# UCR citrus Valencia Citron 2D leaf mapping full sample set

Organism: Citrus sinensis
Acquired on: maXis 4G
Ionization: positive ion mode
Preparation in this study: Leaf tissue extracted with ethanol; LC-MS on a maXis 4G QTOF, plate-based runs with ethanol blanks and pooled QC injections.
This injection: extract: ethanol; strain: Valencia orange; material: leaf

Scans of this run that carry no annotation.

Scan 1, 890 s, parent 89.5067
strong (>30%): 87.004
medium (5-30%): 77.999 86.004

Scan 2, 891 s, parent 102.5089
strong (>30%): 88.022 97.029
medium (5-30%): 79.017 88.071 88.099 90.997 91.999

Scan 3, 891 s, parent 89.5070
strong (>30%): 87.004
medium (5-30%): 86.006
weak (<5%): 78.000

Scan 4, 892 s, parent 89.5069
strong (>30%): 87.004
medium (5-30%): 77.999 86.007

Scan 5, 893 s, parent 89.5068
strong (>30%): 87.004
medium (5-30%): 77.999 86.006

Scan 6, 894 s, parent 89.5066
strong (>30%): 87.003
medium (5-30%): 77.998 86.006

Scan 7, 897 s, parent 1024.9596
strong (>30%): 1001.941 1024.958
medium (5-30%): 677.983 789.978 790.989 810.968 834.983 922.006 1002.947 1003.945

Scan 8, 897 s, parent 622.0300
strong (>30%): 622.034
medium (5-30%): 158.922 173.980 226.970 242.926 283.910 289.948 310.948 415.957 458.025

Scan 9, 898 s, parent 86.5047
strong (>30%): 76.999 77.997
medium (5-30%): 74.936 78.999 82.996

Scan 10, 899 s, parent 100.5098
strong (>30%): 87.004
medium (5-30%): 77.999 91.003 96.009 97.010
weak (<5%): 82.996 88.004 89.002

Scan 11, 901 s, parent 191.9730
strong (>30%): 105.963 107.959 121.966 123.965 131.964 133.960 149.954 153.946
medium (5-30%): 144.983 150.964
